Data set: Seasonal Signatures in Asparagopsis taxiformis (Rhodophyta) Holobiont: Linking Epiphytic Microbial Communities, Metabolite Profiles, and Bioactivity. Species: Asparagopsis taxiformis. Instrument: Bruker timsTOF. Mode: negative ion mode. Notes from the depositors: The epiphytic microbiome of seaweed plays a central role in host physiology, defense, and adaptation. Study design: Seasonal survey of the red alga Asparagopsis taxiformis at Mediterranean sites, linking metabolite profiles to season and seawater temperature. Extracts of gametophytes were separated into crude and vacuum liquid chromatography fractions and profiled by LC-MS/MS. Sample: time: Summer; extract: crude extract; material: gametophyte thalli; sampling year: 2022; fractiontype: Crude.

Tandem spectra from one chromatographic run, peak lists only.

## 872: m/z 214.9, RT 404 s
170.8;1.000

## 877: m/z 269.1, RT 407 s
268.1;0.402|269.1;1.000|269.2;0.546

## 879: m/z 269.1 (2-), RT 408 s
188.9;0.087|269.1;1.000|269.2;0.193
271.2;0.087|441.3;0.195

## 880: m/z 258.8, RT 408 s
120.9;0.635|213.2;1.000

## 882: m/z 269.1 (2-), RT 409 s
223.2;0.046|269.1;1.000|269.2;0.068
269.2;0.103|270.6;0.088|441.3;0.107

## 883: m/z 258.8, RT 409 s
259.2;1.000

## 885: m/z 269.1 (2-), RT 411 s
109.1;0.047|269.1;1.000|269.2;0.052
270.6;0.197|270.8;0.070|441.3;0.123
443.3;0.060

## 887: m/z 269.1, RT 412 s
269.1;1.000

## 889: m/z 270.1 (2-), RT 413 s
151.0;0.045|188.9;0.071|235.1;0.063
270.1;1.000|387.2;0.050|441.3;0.065
442.3;0.050|443.3;0.169|444.3;0.048
444.3;0.045|458.4;0.058|478.8;0.047

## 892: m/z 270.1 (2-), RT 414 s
188.9;0.030|190.1;0.026|270.1;1.000
270.2;0.026|435.0;0.030|443.3;0.138
444.3;0.057|445.3;0.028

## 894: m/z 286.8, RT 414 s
118.9;0.317|183.2;0.281|223.2;0.317
241.2;0.878|242.2;0.324|287.2;1.000

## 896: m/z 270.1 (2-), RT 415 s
176.5;0.040|270.1;1.000|437.5;0.059
438.3;0.034|443.3;0.237|445.3;0.042
471.1;0.037

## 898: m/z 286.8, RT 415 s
183.2;0.481|211.2;0.435|223.2;0.351
241.2;0.634|258.8;0.336|287.2;1.000

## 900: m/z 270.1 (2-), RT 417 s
270.1;1.000|271.6;0.064|331.2;0.053
443.3;0.240|444.3;0.102|445.3;0.040

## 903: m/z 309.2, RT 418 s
309.2;1.000

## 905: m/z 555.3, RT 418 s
126.9;0.256|555.3;1.000

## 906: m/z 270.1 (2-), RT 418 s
270.1;1.000|271.6;0.050|443.3;0.113

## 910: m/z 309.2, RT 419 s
309.2;1.000

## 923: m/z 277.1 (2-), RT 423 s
195.2;0.038|274.2;0.037|277.1;1.000
457.3;0.177|458.3;0.036

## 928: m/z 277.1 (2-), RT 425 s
126.9;0.038|193.4;0.018|203.7;0.020
217.1;0.027|273.0;0.017|274.2;0.025
277.1;1.000|278.7;0.030|279.1;0.021
457.3;0.141|458.3;0.026|459.3;0.028
478.3;0.021

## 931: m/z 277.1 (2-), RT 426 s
239.2;0.013|277.1;1.000|278.6;0.042
279.1;0.018|457.3;0.091|458.3;0.025
459.3;0.017

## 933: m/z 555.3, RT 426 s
126.9;0.048|225.0;0.061|277.2;0.038
475.3;0.162|476.3;0.089|477.3;0.028
555.3;1.000

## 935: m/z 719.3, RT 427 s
126.9;0.195|701.3;0.354|719.3;1.000

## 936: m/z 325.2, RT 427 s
183.0;0.092|325.2;1.000

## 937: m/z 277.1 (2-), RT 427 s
217.1;0.020|239.2;0.026|277.1;1.000
278.7;0.045|279.2;0.021|279.7;0.021
457.3;0.151|458.3;0.058

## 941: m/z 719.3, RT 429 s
116.9;0.337|126.9;0.553|277.1;0.211
284.2;0.382|701.3;0.276|719.3;1.000

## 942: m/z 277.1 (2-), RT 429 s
277.1;1.000|278.7;0.040|457.3;0.091

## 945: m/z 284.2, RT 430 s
283.2;0.153|284.2;1.000|284.6;0.202

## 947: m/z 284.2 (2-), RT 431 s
183.2;0.044|284.2;1.000|286.2;0.035
287.2;0.089|471.4;0.041|472.4;0.026
502.7;0.028

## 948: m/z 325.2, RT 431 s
183.0;0.086|324.9;0.041|325.2;1.000
